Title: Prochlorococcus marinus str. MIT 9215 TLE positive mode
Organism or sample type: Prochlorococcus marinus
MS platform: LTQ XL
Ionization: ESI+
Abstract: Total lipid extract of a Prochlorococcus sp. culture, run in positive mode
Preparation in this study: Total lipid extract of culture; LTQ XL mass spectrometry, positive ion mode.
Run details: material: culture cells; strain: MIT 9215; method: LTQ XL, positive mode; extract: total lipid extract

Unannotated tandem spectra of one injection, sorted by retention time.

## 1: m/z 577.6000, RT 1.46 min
205.191 → 8
221.012 → 6
222.222 → 10
239.178 → 9
245.285 → 9
257.007 → 5
265.328 → 100
266.246 → 15
267.202 → 7
275.257 → 4
284.200 → 11
311.325 → 5
313.316 → 86
314.191 → 11
319.375 → 10
322.370 → 5
323.174 → 9
339.279 → 6
340.297 → 9
341.360 → 10
503.544 → 9
504.599 → 6

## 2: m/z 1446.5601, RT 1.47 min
663.523 → 75
857.954 → 36
925.204 → 42
936.809 → 43
1077.949 → 38
1094.414 → 41
1119.065 → 53
1141.411 → 50
1161.713 → 35
1208.357 → 52
1252.327 → 47
1272.647 → 79
1361.684 → 61
1367.814 → 37
1385.895 → 45
1392.232 → 71
1406.833 → 43
1409.456 → 75
1414.203 → 100
1426.157 → 73
1428.309 → 72
1435.290 → 41

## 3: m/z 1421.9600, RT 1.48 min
865.963 → 5
877.976 → 9
958.033 → 3
966.099 → 5
967.080 → 5
978.042 → 35
979.059 → 8
1078.008 → 27
1079.053 → 11
1089.964 → 54
1091.036 → 14
1177.947 → 23
1179.053 → 5
1190.009 → 93
1191.024 → 18
1270.178 → 3
1289.996 → 100
1291.000 → 32
1292.123 → 8

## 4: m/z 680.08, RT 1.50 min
422.451 → 7
423.365 → 9
490.451 → 8
491.429 → 8
493.349 → 9
505.371 → 13
506.416 → 8
519.470 → 7
567.428 → 6
605.337 → 15
618.299 → 7
619.404 → 38
620.397 → 9
623.331 → 29
642.721 → 7
643.641 → 11
644.718 → 8
647.425 → 18
660.914 → 59
661.540 → 100
662.482 → 22
663.343 → 17

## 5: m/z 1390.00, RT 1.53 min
422.107 → 10
846.055 → 51
924.353 → 13
946.094 → 27
947.390 → 11
965.959 → 18
1038.228 → 12
1045.980 → 15
1057.990 → 36
1059.142 → 22
1066.178 → 11
1078.018 → 17
1078.930 → 14
1158.077 → 24
1177.993 → 31
1178.668 → 19
1258.066 → 21
1276.945 → 11
1277.956 → 100
1279.088 → 12
1370.139 → 43
1371.189 → 41

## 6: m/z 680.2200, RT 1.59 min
422.413 → 9
423.486 → 13
490.507 → 11
491.474 → 17
493.379 → 10
505.484 → 12
506.417 → 10
568.399 → 9
607.086 → 10
619.540 → 36
620.589 → 8
621.474 → 9
623.200 → 47
624.476 → 18
634.431 → 13
636.583 → 9
647.617 → 15
660.843 → 30
661.481 → 65
662.487 → 60
663.482 → 100
678.534 → 27

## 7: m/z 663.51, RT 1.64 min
495.319 → 4
551.333 → 41
552.304 → 5
607.393 → 100
608.339 → 15

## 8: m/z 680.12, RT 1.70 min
506.300 → 3
567.455 → 4
607.439 → 4
623.472 → 7
624.267 → 4
649.574 → 4
660.485 → 4
661.513 → 16
662.825 → 48
663.473 → 100

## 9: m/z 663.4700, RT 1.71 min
551.271 → 56
606.583 → 15
607.407 → 100
644.474 → 3

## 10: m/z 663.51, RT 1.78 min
495.365 → 5
551.310 → 39
552.338 → 6
607.387 → 100
608.331 → 12

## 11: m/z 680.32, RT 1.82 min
567.185 → 4
607.481 → 3
619.425 → 4
623.314 → 12
624.424 → 5
644.849 → 3
660.863 → 6
661.492 → 16
662.892 → 41
663.553 → 100
678.722 → 3

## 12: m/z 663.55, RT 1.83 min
495.251 → 3
551.346 → 43
606.673 → 29
607.431 → 100

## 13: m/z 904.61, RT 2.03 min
601.646 → 4
603.565 → 100
604.549 → 43
605.595 → 23
885.740 → 12
886.829 → 6

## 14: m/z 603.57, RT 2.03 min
177.179 → 4
189.110 → 3
191.203 → 7
247.256 → 36
248.207 → 5
265.241 → 100
266.268 → 18
320.195 → 4
321.362 → 12
337.369 → 8
339.280 → 71
340.267 → 13
367.426 → 4
511.565 → 6
512.443 → 4
529.585 → 31
530.658 → 5

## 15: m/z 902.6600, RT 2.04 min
601.566 → 24
602.819 → 16
603.559 → 100
604.603 → 3
605.605 → 4
883.788 → 10
884.936 → 7
885.779 → 10

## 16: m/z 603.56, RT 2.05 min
265.253 → 100
302.331 → 8
305.361 → 11
318.233 → 5
319.307 → 16
320.229 → 13
321.398 → 13
339.206 → 62
340.344 → 27
389.697 → 6
399.401 → 6
448.285 → 7
487.748 → 5
504.600 → 10
510.402 → 8
526.452 → 6
527.963 → 12
528.722 → 18
529.607 → 30
545.835 → 10
546.686 → 6
584.781 → 5

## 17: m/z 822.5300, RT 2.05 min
313.366 → 3
521.477 → 15
522.495 → 9
523.554 → 18
524.564 → 7
535.591 → 8
547.536 → 12
549.436 → 100
550.457 → 35
551.521 → 8
561.739 → 6
562.803 → 3
563.570 → 6
575.516 → 10
576.636 → 6
577.599 → 11
578.485 → 5
603.628 → 3
803.658 → 9
820.863 → 5

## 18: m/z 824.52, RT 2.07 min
521.490 → 3
522.824 → 4
523.562 → 32
524.549 → 13
535.521 → 6
536.611 → 4
537.552 → 16
538.468 → 5
549.496 → 51
550.511 → 31
551.521 → 100
552.558 → 27
563.530 → 12
564.550 → 7
565.646 → 7
577.565 → 14
578.568 → 9
579.611 → 6
805.749 → 5
806.671 → 3

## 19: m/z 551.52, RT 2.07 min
179.001 → 4
220.050 → 9
239.168 → 38
240.183 → 9
252.141 → 3
253.030 → 7
254.281 → 3
257.170 → 9
282.211 → 6
285.196 → 8
313.239 → 62
314.264 → 100
315.311 → 16

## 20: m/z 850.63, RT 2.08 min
313.339 → 4
523.557 → 4
549.476 → 53
550.646 → 22
551.586 → 55
552.568 → 8
563.582 → 18
564.711 → 5
565.578 → 4
575.540 → 33
576.726 → 19
577.576 → 100
578.522 → 28
579.640 → 14
589.468 → 3
591.667 → 7
603.528 → 7
604.625 → 4
605.578 → 6
831.738 → 8
832.731 → 4
833.721 → 4

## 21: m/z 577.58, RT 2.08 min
177.004 → 6
219.153 → 8
220.258 → 7
239.076 → 27
240.275 → 5
247.267 → 17
248.227 → 8
265.246 → 46
293.206 → 7
313.209 → 100
314.329 → 27
317.247 → 4
320.285 → 4
327.381 → 14
337.178 → 3
340.395 → 35
341.360 → 60
342.362 → 13
483.544 → 3
484.540 → 4
502.840 → 4
503.767 → 6

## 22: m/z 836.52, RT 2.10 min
535.478 → 45
536.549 → 18
537.558 → 35
538.593 → 7
547.502 → 7
548.506 → 6
549.554 → 35
550.531 → 12
551.480 → 5
561.496 → 19
562.508 → 8
563.551 → 100
564.548 → 35
565.602 → 7
575.474 → 24
576.525 → 9
577.585 → 23
578.584 → 8
589.549 → 6
817.659 → 9
818.803 → 8
834.965 → 5

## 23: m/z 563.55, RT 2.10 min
225.148 → 5
237.158 → 4
247.304 → 9
252.186 → 3
311.291 → 8
313.317 → 37
314.295 → 8
327.241 → 100
328.251 → 8

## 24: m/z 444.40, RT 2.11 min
144.983 → 16
159.056 → 13
171.098 → 27
177.137 → 12
183.082 → 9
185.110 → 15
197.172 → 34
211.125 → 8
215.237 → 9
225.183 → 9
241.231 → 17
254.218 → 11
267.296 → 16
294.298 → 8
305.342 → 8
307.320 → 13
320.316 → 15
321.359 → 100
322.331 → 12
351.221 → 12
388.296 → 34
429.405 → 32

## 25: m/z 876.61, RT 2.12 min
549.554 → 6
551.603 → 5
575.551 → 69
576.574 → 30
577.587 → 100
578.546 → 21
579.606 → 5
589.534 → 4
601.588 → 68
602.587 → 23
603.541 → 59
604.559 → 15
605.666 → 4
626.542 → 3
839.814 → 6
857.683 → 41
858.776 → 21
859.772 → 4
874.921 → 4

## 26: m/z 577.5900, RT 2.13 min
162.898 → 7
164.201 → 5
165.093 → 9
177.094 → 9
238.278 → 5
239.203 → 28
240.216 → 5
244.964 → 9
247.257 → 30
248.231 → 6
264.224 → 17
265.251 → 100
279.268 → 5
312.723 → 6
313.374 → 68
327.394 → 8
340.362 → 34
341.340 → 21
342.383 → 12
502.336 → 7
503.576 → 13
504.565 → 7

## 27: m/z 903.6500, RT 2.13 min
601.653 → 8
602.792 → 13
603.564 → 100
604.580 → 40
605.595 → 4
884.781 → 6
885.769 → 12
886.766 → 6

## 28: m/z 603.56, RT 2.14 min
248.256 → 5
263.249 → 3
265.206 → 100
266.301 → 14
285.264 → 4
319.256 → 3
320.273 → 4
321.295 → 18
337.234 → 7
339.383 → 68
340.391 → 8
511.490 → 8
528.313 → 4
529.483 → 19
530.508 → 7
545.903 → 5
546.538 → 5
547.588 → 5
585.337 → 3

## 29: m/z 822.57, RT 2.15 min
313.329 → 4
521.485 → 15
522.582 → 10
523.500 → 27
524.564 → 8
535.482 → 10
536.507 → 5
537.580 → 7
547.499 → 11
549.405 → 100
550.517 → 48
551.585 → 32
561.453 → 3
563.535 → 13
564.576 → 4
565.498 → 4
575.543 → 9
576.640 → 6
577.609 → 16
578.546 → 5
803.590 → 4
804.599 → 4

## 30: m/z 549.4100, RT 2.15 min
219.223 → 5
237.158 → 7
285.327 → 5
299.234 → 6
311.377 → 11
312.151 → 7
313.303 → 100
